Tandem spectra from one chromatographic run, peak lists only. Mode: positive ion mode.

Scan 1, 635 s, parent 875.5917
287.0760 / 3%
305.0900 / 8%
323.0999 / 17%
806.6221 / 5%
812.6057 / 5%
815.5664 / 13%
816.5685 / 4%
872.6237 / 55%
873.6285 / 33%
875.5903 / 100%

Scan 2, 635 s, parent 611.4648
209.0969 / 3%
237.0961 / 3%
325.2009 / 3%
355.2137 / 20%
356.2156 / 6%
357.2274 / 4%
608.4705 / 2%
608.6674 / 4%
609.4775 / 10%
611.4641 / 100%

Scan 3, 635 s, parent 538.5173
252.2526 / 11%
264.2531 / 100%
265.2568 / 20%
282.2652 / 16%
536.6122 / 6%

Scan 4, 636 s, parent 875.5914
277.0910 / 3%
305.0907 / 7%
323.1018 / 17%
324.1015 / 4%
806.6151 / 5%
812.6093 / 5%
815.5682 / 11%
872.6234 / 57%
873.6285 / 35%
875.5901 / 100%

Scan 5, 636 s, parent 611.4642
325.2017 / 26%
326.2028 / 5%
352.3879 / 7%
355.2136 / 22%
357.2319 / 21%
358.2295 / 6%
608.6710 / 20%
609.4855 / 25%
609.6734 / 8%
611.4655 / 100%

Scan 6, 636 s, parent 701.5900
97.0680 / 64%
147.0902 / 67%
149.1064 / 29%
161.1066 / 37%
255.1957 / 59%
295.1025 / 100%
311.2617 / 69%
319.1759 / 31%
409.3760 / 100%
699.5273 / 49%

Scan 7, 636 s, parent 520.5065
83.0511 / 14%
95.0557 / 8%
253.2563 / 8%
264.2538 / 100%
265.2547 / 22%
268.1899 / 12%
282.2651 / 23%
517.3353 / 10%
517.4415 / 8%
518.4551 / 11%

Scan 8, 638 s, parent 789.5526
279.0735 / 7%
674.4621 / 4%
677.4279 / 6%
678.4337 / 3%
729.5316 / 5%
785.5626 / 3%
786.0564 / 9%
786.5853 / 26%
787.5958 / 14%
789.5522 / 100%

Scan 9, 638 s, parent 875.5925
104.0755 / 10%
323.1017 / 26%
379.1669 / 9%
806.6223 / 7%
815.5694 / 11%
816.5725 / 12%
871.6506 / 10%
872.6226 / 95%
873.6279 / 65%
875.5903 / 100%

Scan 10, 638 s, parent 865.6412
607.4269 / 5%
761.6057 / 7%
762.6063 / 5%
796.5293 / 27%
797.5302 / 16%
798.5314 / 5%
862.6028 / 3%
863.6233 / 6%
863.6746 / 4%
865.6415 / 100%

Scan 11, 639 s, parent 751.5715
129.0267 / 1%
203.1597 / 1%
294.3031 / 1%
307.2890 / 2%
361.2641 / 14%
362.2682 / 4%
392.2834 / 4%
469.3116 / 2%
749.5804 / 1%
751.5717 / 100%

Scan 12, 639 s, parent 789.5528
279.0723 / 9%
297.0836 / 5%
617.4012 / 3%
677.4237 / 6%
729.5316 / 9%
730.5299 / 3%
786.0502 / 4%
786.5866 / 21%
787.5950 / 13%
789.5521 / 100%

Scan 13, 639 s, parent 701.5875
97.0689 / 38%
147.0905 / 18%
161.1088 / 24%
203.1589 / 19%
215.1596 / 19%
255.1953 / 31%
295.1013 / 100%
311.2596 / 37%
319.1786 / 28%
409.3743 / 42%

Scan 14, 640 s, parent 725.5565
104.0757 / 20%
132.0725 / 6%
321.1556 / 5%
469.3072 / 3%
685.4358 / 5%
722.5562 / 73%
723.5607 / 48%
725.5555 / 100%

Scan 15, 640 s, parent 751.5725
121.0721 / 1%
203.1577 / 1%
294.3038 / 1%
307.2887 / 1%
361.2646 / 6%
362.2670 / 2%
392.2854 / 2%
469.3101 / 3%
748.6224 / 1%
751.5726 / 100%

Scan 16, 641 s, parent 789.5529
235.0791 / 3%
279.0732 / 11%
297.0837 / 8%
617.4025 / 4%
677.4236 / 5%
729.5305 / 10%
730.5356 / 4%
786.5883 / 15%
787.5910 / 9%
789.5526 / 100%

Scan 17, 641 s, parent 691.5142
438.2949 / 11%
467.2528 / 3%
577.3696 / 8%
578.3708 / 4%
579.3861 / 10%
580.3851 / 5%
630.5419 / 6%
688.5209 / 3%
689.4993 / 46%
691.5128 / 100%

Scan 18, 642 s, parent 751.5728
203.1573 / 1%
361.2641 / 5%
362.2691 / 1%
392.2847 / 1%
469.3094 / 3%
470.3107 / 1%
611.5373 / 1%
709.5258 / 1%
749.5801 / 1%
751.5732 / 100%

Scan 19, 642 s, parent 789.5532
279.0724 / 12%
280.0749 / 3%
297.0841 / 9%
617.4031 / 4%
677.4261 / 3%
729.5303 / 10%
730.5355 / 5%
786.5876 / 14%
787.5916 / 9%
789.5522 / 100%

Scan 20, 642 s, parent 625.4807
99.0119 / 4%
369.2309 / 6%
477.9845 / 3%
540.0018 / 7%
565.4575 / 14%
566.4617 / 6%
622.0298 / 44%
623.0327 / 14%
623.4632 / 5%
625.4808 / 100%

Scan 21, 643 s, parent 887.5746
591.2596 / 60%
592.2645 / 25%
609.2706 / 33%
610.2780 / 12%
824.6021 / 11%
825.6122 / 8%
869.5652 / 9%
884.6292 / 100%
885.6332 / 66%
887.5734 / 19%

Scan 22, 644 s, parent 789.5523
251.0759 / 4%
279.0725 / 20%
297.0835 / 13%
617.4012 / 5%
677.4250 / 4%
729.5287 / 11%
730.5328 / 4%
786.5881 / 15%
787.5924 / 9%
789.5513 / 100%

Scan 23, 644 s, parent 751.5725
203.1595 / 4%
307.2856 / 3%
361.2643 / 31%
362.2686 / 9%
392.2856 / 8%
611.5334 / 3%
748.5838 / 5%
748.6240 / 4%
749.5667 / 5%
751.5715 / 100%

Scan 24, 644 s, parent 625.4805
99.0109 / 7%
311.2104 / 4%
393.9611 / 5%
540.0037 / 15%
565.4580 / 11%
566.4554 / 8%
622.0294 / 96%
623.0306 / 28%
623.4664 / 11%
625.4813 / 100%

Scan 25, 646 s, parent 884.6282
531.2341 / 9%
559.2318 / 7%
591.2603 / 100%
592.2624 / 26%
608.2615 / 12%
609.2708 / 43%
610.2740 / 11%
869.5573 / 11%
870.5660 / 8%
884.6292 / 73%

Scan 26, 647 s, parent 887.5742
591.2596 / 100%
592.2633 / 41%
608.2619 / 16%
609.2700 / 47%
610.2738 / 20%
869.5628 / 11%
884.6262 / 16%
885.5577 / 10%
885.6338 / 14%
887.5734 / 29%

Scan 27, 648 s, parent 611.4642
135.0907 / 2%
205.0261 / 2%
341.1997 / 2%
355.2146 / 30%
356.2181 / 7%
357.2193 / 2%
608.6701 / 3%
609.4846 / 5%
609.6790 / 2%
611.4638 / 100%

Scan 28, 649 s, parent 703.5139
286.1299 / 3%
304.1414 / 2%
322.1525 / 4%
350.1509 / 2%
434.2841 / 3%
462.2794 / 2%
479.2578 / 4%
591.3862 / 14%
592.3917 / 6%
703.5142 / 100%

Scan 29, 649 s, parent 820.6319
184.0497 / 1%
348.1364 / 1%
349.1523 / 1%
496.3209 / 1%
759.5320 / 1%
760.5391 / 1%
816.7081 / 1%
817.6089 / 2%
818.6157 / 2%
820.6323 / 100%

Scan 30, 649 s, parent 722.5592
104.0755 / 18%
132.0747 / 10%
178.0876 / 2%
181.0262 / 2%
209.0630 / 1%
253.0560 / 3%
466.3070 / 2%
719.5554 / 3%
720.5748 / 2%
722.5594 / 100%

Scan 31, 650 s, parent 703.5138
286.1299 / 2%
304.1421 / 1%
322.1532 / 2%
350.1515 / 2%
434.2852 / 1%
479.2570 / 3%
480.2587 / 1%
591.3864 / 15%
592.3907 / 5%
703.5137 / 100%

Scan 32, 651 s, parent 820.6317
146.9551 / 3%
258.1339 / 2%
348.1368 / 3%
635.5399 / 3%
759.5329 / 3%
760.5414 / 3%
817.5970 / 4%
818.6033 / 5%
818.6597 / 4%
820.6303 / 100%

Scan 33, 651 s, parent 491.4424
80.9972 / 9%
81.0351 / 11%
95.0528 / 7%
151.0844 / 15%
165.1035 / 28%
179.1211 / 10%
235.1883 / 100%
236.1928 / 21%
253.2006 / 10%
254.2047 / 6%

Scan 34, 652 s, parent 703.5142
304.1407 / 1%
322.1534 / 1%
350.1493 / 1%
434.2836 / 1%
479.2570 / 5%
480.2603 / 1%
591.3854 / 17%
592.3919 / 7%
593.3923 / 1%
703.5143 / 100%

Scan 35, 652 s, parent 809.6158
527.3483 / 1%
807.6097 / 1%
809.6150 / 100%

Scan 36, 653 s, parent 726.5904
104.0748 / 21%
181.0279 / 27%
209.0618 / 17%
253.0545 / 86%
309.1229 / 26%
327.1301 / 17%
685.4378 / 18%
723.5640 / 100%
724.5663 / 39%
726.5867 / 22%

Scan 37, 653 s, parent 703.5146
322.1567 / 1%
461.2454 / 1%
479.2574 / 4%
480.2611 / 1%
591.3864 / 18%
592.3920 / 6%
593.3939 / 1%
701.5304 / 1%
703.5138 / 100%

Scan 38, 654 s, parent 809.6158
527.3533 / 1%
807.6077 / 1%
809.6152 / 100%

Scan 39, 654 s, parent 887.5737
531.2358 / 10%
559.2338 / 9%
591.2603 / 100%
592.2632 / 37%
593.2660 / 10%
608.2625 / 14%
609.2699 / 47%
610.2749 / 18%
869.5641 / 12%
887.5721 / 27%

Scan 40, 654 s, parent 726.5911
104.0743 / 20%
181.0287 / 17%
209.0627 / 13%
253.0544 / 61%
319.1720 / 10%
685.4362 / 28%
686.4377 / 12%
723.5610 / 100%
724.5621 / 47%
726.5903 / 25%

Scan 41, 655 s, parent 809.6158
527.3542 / 2%
528.3531 / 1%
555.2193 / 1%
685.4776 / 1%
806.6053 / 1%
807.6105 / 1%
809.6156 / 100%

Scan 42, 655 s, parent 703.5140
293.0868 / 13%
294.0889 / 2%
416.2528 / 6%
479.2592 / 3%
591.3886 / 14%
592.3903 / 8%
700.5368 / 2%
701.4803 / 11%
701.5341 / 6%
703.5141 / 100%

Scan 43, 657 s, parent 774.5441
104.0760 / 21%
120.9372 / 38%
163.9843 / 68%
463.2165 / 22%
633.5209 / 43%
731.5010 / 100%
732.5026 / 53%
771.5670 / 24%
772.5770 / 74%
774.5431 / 88%

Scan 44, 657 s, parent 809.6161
184.0535 / 2%
555.2184 / 3%
583.2537 / 4%
685.4451 / 3%
740.5669 / 2%
806.6185 / 4%
806.6544 / 4%
807.6156 / 6%
807.6808 / 2%
809.6179 / 100%

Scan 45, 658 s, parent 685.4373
685.4372 / 100%

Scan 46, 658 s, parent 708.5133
439.1974 / 13%
495.2628 / 78%
496.2664 / 26%
551.3267 / 99%
552.3293 / 34%
607.3901 / 100%
608.3943 / 47%
609.3964 / 10%
663.4557 / 81%
664.4578 / 44%

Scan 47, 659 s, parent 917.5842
552.2706 / 15%
565.2421 / 14%
579.2591 / 33%
580.2639 / 19%
607.2546 / 28%
639.2828 / 74%
640.2847 / 31%
885.5563 / 45%
886.5621 / 28%
917.5854 / 100%

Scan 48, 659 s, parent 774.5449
120.9370 / 28%
163.9838 / 70%
184.0529 / 19%
307.2885 / 19%
463.2122 / 24%
633.5201 / 43%
731.5049 / 96%
732.5029 / 46%
772.5723 / 60%
774.5495 / 100%

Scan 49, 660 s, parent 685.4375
685.4373 / 100%

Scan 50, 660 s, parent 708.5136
439.1964 / 12%
495.2625 / 83%
496.2654 / 30%
551.3270 / 100%
552.3299 / 35%
607.3911 / 99%
608.3946 / 42%
609.3986 / 9%
663.4551 / 83%
664.4583 / 38%

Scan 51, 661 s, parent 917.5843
552.2708 / 22%
579.2591 / 59%
580.2640 / 24%
607.2590 / 23%
608.2595 / 16%
639.2809 / 83%
640.2858 / 44%
885.5578 / 43%
886.5583 / 28%
917.5856 / 100%

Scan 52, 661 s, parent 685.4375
685.4373 / 100%

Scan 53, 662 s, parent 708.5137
439.1981 / 15%
495.2624 / 85%
496.2663 / 27%
551.3266 / 100%
552.3300 / 38%
607.3912 / 93%
608.3936 / 42%
609.3981 / 8%
663.4544 / 72%
664.4585 / 36%

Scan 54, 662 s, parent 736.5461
74.0594 / 100%
184.0552 / 6%
331.1737 / 9%
369.3407 / 7%
416.3078 / 6%
428.3646 / 9%
607.3916 / 12%
733.5646 / 12%
734.5237 / 7%
734.5692 / 9%

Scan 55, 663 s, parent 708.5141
439.1981 / 16%
495.2622 / 88%
496.2666 / 29%
551.3276 / 100%
552.3315 / 35%
607.3915 / 92%
608.3947 / 41%
663.4544 / 70%
664.4579 / 34%
665.4619 / 8%

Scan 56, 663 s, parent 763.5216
101.0387 / 100%
102.0968 / 10%
196.0739 / 5%
760.6049 / 9%
760.6450 / 12%
761.5755 / 6%
761.6511 / 11%

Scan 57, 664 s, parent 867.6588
585.3912 / 1%
591.2602 / 6%
592.2643 / 2%
593.2839 / 1%
796.5240 / 3%
797.5341 / 1%
864.6594 / 1%
865.6764 / 1%
867.6578 / 100%

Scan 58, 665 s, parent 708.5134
439.1979 / 21%
495.2623 / 94%
496.2666 / 26%
551.3265 / 100%
552.3303 / 42%
607.3905 / 75%
608.3932 / 45%
609.3948 / 9%
663.4549 / 74%
664.4586 / 32%

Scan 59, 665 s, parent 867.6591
585.4010 / 1%
591.2578 / 8%
592.2613 / 3%
593.2678 / 1%
796.5260 / 2%
797.5242 / 2%
798.5374 / 1%
865.6680 / 1%
867.6577 / 100%

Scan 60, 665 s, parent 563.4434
95.0169 / 3%
307.1912 / 14%
559.5123 / 3%
560.5193 / 74%
561.5230 / 15%
563.4430 / 100%

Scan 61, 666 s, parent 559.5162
307.1900 / 3%
557.4564 / 1%
559.5160 / 100%

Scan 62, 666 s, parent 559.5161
307.1905 / 2%
557.4523 / 1%
559.5151 / 100%

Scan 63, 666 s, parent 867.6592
585.3986 / 1%
591.2601 / 3%
592.2586 / 1%
796.5244 / 2%
797.5232 / 1%
864.7123 / 1%
865.6710 / 1%
867.6580 / 100%

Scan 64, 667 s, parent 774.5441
120.9356 / 22%
163.9847 / 60%
463.2168 / 21%
633.5250 / 41%
634.5270 / 23%
731.5012 / 100%
732.5040 / 40%
771.6143 / 21%
772.5763 / 96%
774.5472 / 81%

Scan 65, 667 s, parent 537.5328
281.2803 / 19%
282.2657 / 100%
283.2695 / 21%
299.2930 / 17%
300.2958 / 4%

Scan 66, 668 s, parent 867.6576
585.3936 / 1%
591.2566 / 1%
592.2719 / 1%
593.2781 / 1%
796.5236 / 4%
797.5221 / 2%
863.6518 / 1%
864.7112 / 1%
865.6359 / 1%
867.6564 / 100%

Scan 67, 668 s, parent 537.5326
281.2804 / 17%
282.2658 / 100%
283.2681 / 24%
299.2921 / 24%
300.2973 / 4%
537.5341 / 4%

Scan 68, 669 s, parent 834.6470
832.6207 / 1%
834.6464 / 100%

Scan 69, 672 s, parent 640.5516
84.9931 / 9%
99.0106 / 5%
177.1401 / 4%
195.1546 / 7%
285.2635 / 4%
297.1946 / 17%
310.2992 / 4%
356.2747 / 4%
638.5387 / 25%
640.5512 / 100%

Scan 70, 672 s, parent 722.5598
104.0748 / 15%
132.0740 / 7%
319.1779 / 8%
467.3238 / 4%
685.4383 / 22%
686.4296 / 5%
719.5287 / 4%
719.5814 / 3%
720.5933 / 3%
722.5568 / 100%

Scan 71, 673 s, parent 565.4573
81.0349 / 2%
149.1067 / 2%
161.1074 / 2%
264.2566 / 6%
282.2661 / 4%
307.2075 / 3%
309.2094 / 11%
562.3654 / 2%
563.4568 / 8%
565.4570 / 100%

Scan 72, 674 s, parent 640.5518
84.9932 / 18%
144.0751 / 5%
195.1527 / 5%
261.0966 / 5%
295.1766 / 5%
297.1920 / 16%
298.1948 / 5%
637.5137 / 5%
638.5366 / 34%
640.5496 / 100%

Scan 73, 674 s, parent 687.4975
279.1062 / 100%
280.1107 / 12%
685.4368 / 12%
687.4971 / 85%

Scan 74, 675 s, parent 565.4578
107.0530 / 2%
121.0710 / 2%
147.0903 / 2%
149.1079 / 2%
264.2536 / 8%
265.2579 / 3%
282.2668 / 4%
309.2087 / 5%
563.4558 / 3%
565.4566 / 100%

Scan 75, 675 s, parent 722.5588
104.0750 / 15%
132.0748 / 10%
178.0845 / 3%
319.1773 / 9%
565.4667 / 3%
588.5254 / 3%
685.4341 / 12%
686.4417 / 4%
720.5841 / 3%
722.5584 / 100%

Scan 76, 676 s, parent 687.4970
279.1060 / 100%
280.1077 / 11%
685.4368 / 35%
687.4982 / 86%

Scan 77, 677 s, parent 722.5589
104.0747 / 23%
132.0749 / 11%
319.1743 / 11%
588.5322 / 7%
589.5239 / 2%
685.4391 / 13%
686.4357 / 3%
719.5637 / 4%
720.6133 / 2%
722.5574 / 100%

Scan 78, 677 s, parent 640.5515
84.9934 / 18%
117.0240 / 6%
135.0872 / 5%
195.1547 / 7%
297.1931 / 32%
298.1958 / 6%
310.2989 / 5%
637.5145 / 7%
638.5322 / 44%
640.5499 / 100%

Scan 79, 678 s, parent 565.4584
107.0530 / 3%
252.2502 / 5%
264.2544 / 43%
265.2569 / 9%
282.2635 / 7%
283.2671 / 2%
309.2077 / 6%
310.2112 / 2%
563.4409 / 4%
565.4586 / 100%

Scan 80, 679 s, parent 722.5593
104.0759 / 22%
132.0749 / 10%
158.9385 / 2%
319.1755 / 21%
588.5330 / 14%
589.5325 / 4%
685.4341 / 9%
686.4533 / 2%
719.5930 / 4%
722.5604 / 100%

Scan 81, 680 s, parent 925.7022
626.2214 / 2%
643.2278 / 2%
644.2281 / 2%
645.2310 / 2%
921.6923 / 7%
922.6970 / 4%
923.5315 / 1%
923.6462 / 2%
923.7042 / 2%
925.7014 / 100%

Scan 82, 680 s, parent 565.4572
264.2542 / 46%
265.2568 / 9%
282.2642 / 9%
307.1930 / 10%
309.2066 / 23%
310.2086 / 5%
310.3006 / 6%
563.3864 / 4%
563.4429 / 30%
565.4577 / 100%

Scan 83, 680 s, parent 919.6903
157.0992 / 1%
323.2845 / 2%
351.0980 / 2%
625.2232 / 7%
626.2212 / 2%
643.2352 / 6%
644.2379 / 2%
645.2292 / 2%
917.6401 / 9%
919.6912 / 100%

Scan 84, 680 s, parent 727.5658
104.0740 / 4%
319.1774 / 76%
320.1803 / 10%
349.1873 / 3%
383.3632 / 3%
685.4411 / 26%
686.4440 / 6%
724.5687 / 15%
725.5821 / 8%
727.5660 / 100%

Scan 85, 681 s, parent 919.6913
621.2731 / 3%
625.2209 / 17%
626.2359 / 6%
627.2184 / 7%
639.2875 / 3%
643.2305 / 15%
644.2342 / 7%
645.2312 / 6%
917.6401 / 14%
919.6913 / 100%

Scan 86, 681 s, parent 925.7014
625.2220 / 6%
626.2240 / 6%
627.2205 / 5%
628.2198 / 5%
643.2308 / 4%
644.2355 / 6%
645.2303 / 9%
921.6953 / 5%
922.5419 / 5%
925.7032 / 100%

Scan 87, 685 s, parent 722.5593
104.0755 / 17%
132.0730 / 7%
178.0848 / 2%
466.3156 / 2%
685.4373 / 4%
686.4315 / 2%
719.5475 / 3%
719.6143 / 2%
720.5743 / 2%
722.5595 / 100%

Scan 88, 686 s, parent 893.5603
539.2389 / 100%
540.2433 / 32%
541.2431 / 11%
615.2584 / 22%
616.2614 / 7%
893.5601 / 32%

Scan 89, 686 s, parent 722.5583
104.0753 / 16%
105.0782 / 2%
132.0735 / 10%
203.1608 / 3%
685.4366 / 6%
686.4324 / 3%
719.4998 / 2%
719.5609 / 5%
720.5734 / 3%
722.5580 / 100%

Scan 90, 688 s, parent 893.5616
539.2396 / 100%
540.2427 / 37%
541.2449 / 8%
615.2569 / 23%
616.2600 / 10%
893.5602 / 37%

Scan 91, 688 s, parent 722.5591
104.0749 / 21%
105.0795 / 2%
132.0750 / 10%
383.3547 / 2%
685.4340 / 6%
686.4522 / 2%
719.5396 / 5%
719.6118 / 2%
720.5488 / 2%
722.5593 / 100%

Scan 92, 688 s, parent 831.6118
189.1043 / 17%
267.0721 / 13%
607.3466 / 19%
719.4778 / 46%
720.4694 / 25%
766.6066 / 13%
827.6427 / 14%
828.6373 / 64%
829.6403 / 100%
830.1104 / 13%

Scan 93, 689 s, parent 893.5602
539.2400 / 100%
540.2429 / 36%
541.2469 / 6%
615.2575 / 19%
616.2619 / 8%
893.5605 / 30%

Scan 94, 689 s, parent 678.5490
331.2493 / 4%
358.2997 / 17%
359.3008 / 5%
360.3112 / 4%
422.3005 / 53%
423.3050 / 16%
614.5487 / 26%
615.5486 / 12%
675.5909 / 4%
678.5476 / 100%

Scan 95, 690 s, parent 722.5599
104.0753 / 19%
132.0736 / 7%
467.3164 / 2%
472.3596 / 2%
685.4330 / 10%
686.4424 / 2%
719.5253 / 3%
719.6058 / 2%
720.5469 / 2%
722.5598 / 100%

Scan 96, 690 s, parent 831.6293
249.0571 / 15%
515.4404 / 15%
607.3373 / 15%
719.4669 / 33%
721.4859 / 15%
766.5713 / 19%
827.6445 / 20%
828.6326 / 67%
828.7266 / 17%
829.6306 / 100%

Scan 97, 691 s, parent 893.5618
539.2394 / 100%
540.2430 / 35%
541.2446 / 7%
615.2576 / 19%
616.2614 / 7%
893.5604 / 25%

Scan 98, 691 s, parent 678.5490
136.0464 / 2%
331.2512 / 5%
358.2973 / 18%
422.2995 / 47%
423.3045 / 15%
614.5494 / 23%
615.5518 / 14%
675.5406 / 2%
675.5809 / 2%
678.5476 / 100%

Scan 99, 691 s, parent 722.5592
104.0753 / 15%
132.0748 / 10%
178.0857 / 2%
472.3655 / 1%
685.4340 / 6%
686.4338 / 2%
719.5768 / 5%
720.5340 / 2%
720.5710 / 4%
722.5589 / 100%

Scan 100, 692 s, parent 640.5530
84.9936 / 13%
99.0119 / 6%
144.0745 / 6%
170.0932 / 5%
177.1420 / 10%
195.1520 / 6%
295.1800 / 5%
297.1938 / 15%
638.5330 / 34%
640.5525 / 100%

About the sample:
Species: Sarcophyton glaucum
Mass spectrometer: maXis
Genotype: clade D
Extract: dichloromethane-methanol (1:1)
Latitude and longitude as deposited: 7.21 N, 134.38 E
Method: C18 reverse phase, ESI positive, maXis
Material: soft coral tissue, dried
Data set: Sarcophyton coral samples from Palau
Tags: coral
